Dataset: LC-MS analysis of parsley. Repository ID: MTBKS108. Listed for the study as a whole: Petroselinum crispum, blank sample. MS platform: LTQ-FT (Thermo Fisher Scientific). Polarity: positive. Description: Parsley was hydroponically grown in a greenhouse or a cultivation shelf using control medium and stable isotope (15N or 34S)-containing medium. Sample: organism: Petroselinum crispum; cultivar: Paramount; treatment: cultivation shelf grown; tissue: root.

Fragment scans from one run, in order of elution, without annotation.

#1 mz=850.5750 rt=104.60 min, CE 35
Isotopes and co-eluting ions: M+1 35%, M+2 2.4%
s (>20%) | 313.3063 538.7924 539.5476 563.4155 575.5458 624.4126 801.4487 831.6161
m (5-20%) | 533.3812 662.5895 733.1016 817.8311 818.5091 832.7512

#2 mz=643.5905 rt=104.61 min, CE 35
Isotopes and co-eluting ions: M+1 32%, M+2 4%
s (>20%) | 208.1317 273.2166 351.7637 361.3113 383.3094 457.3216 464.5258 498.3387 538.3958 562.3325 576.2121 600.7078 615.4678 625.4484

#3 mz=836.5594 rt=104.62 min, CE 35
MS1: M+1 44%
s (>20%) | 313.2701 314.3376 337.3245 338.3550 539.4116 540.2686 541.4049 564.3513 575.6030 576.5914 802.5983
m (5-20%) | 565.2746 577.4082 820.4754

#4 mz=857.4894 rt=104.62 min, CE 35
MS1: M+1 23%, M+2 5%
s (>20%) | 601.3130 619.3085 631.3574 632.3906
m (5-20%) | 595.2299
w (<5%) | 357.1326 577.3839 578.4532 596.1703 602.2593 620.2219 660.6094 790.6821 839.4045

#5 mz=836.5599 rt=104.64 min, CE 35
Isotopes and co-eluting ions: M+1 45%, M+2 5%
s (>20%) | 313.3423 337.3209 539.3779 563.2424 575.5742 801.5628
m (5-20%) | 263.1348 465.2716 819.1177
w (<5%) | 245.2820 355.1533 357.0807 545.4316 592.8172

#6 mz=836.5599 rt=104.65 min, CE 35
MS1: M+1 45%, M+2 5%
s (>20%) | 314.3399 337.3369 338.3621 539.2725 540.3273 563.3124 564.3089 575.8663 576.6420 802.6163 820.2907
m (5-20%) | 541.4036 577.7586 611.6502

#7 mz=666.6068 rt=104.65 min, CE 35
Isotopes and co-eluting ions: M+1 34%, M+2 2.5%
s (>20%) | 618.4081 648.8778 649.5989
m (5-20%) | 310.2367 356.2463 438.7576 473.4948 541.3430 547.5328 587.6218 600.6458 635.4878 637.9800 650.5869

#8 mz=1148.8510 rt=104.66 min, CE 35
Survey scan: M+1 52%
s (>20%) | 503.5160 851.2327 875.3326
m (5-20%) | 324.8981 420.8401 575.8484 693.1526 741.7924 754.7046 874.4081 1050.6243 1090.4790 1095.3854 1131.7378

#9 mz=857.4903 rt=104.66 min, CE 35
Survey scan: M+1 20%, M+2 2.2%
s (>20%) | 601.3088 619.2319 631.3406 632.4339
m (5-20%) | 577.3030 595.2654
w (<5%) | 393.3284 402.1800 578.2867 602.3320 620.1104 789.3841 839.0971 839.7542

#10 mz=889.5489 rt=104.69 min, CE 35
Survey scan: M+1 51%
s (>20%) | 551.4017 610.4839 611.3615
m (5-20%) | 550.5339 609.5638 861.2145 861.8664
w (<5%) | 537.3594 538.3924 549.2930 566.3085 579.3176 583.4154 857.6694

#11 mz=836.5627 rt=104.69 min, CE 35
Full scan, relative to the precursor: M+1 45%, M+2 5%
s (>20%) | 313.3182 337.3798 539.3322 563.3381 575.6057 801.5529
m (5-20%) | 465.2717 818.9493 819.6428
w (<5%) | 263.2061 331.2032 540.4133 593.4149 783.4111

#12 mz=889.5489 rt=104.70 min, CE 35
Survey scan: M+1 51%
s (>20%) | 551.3948 611.3347 612.3461
m (5-20%) | 552.4100 610.3782 861.6714 862.7529
w (<5%) | 550.7039 579.3093 583.3890
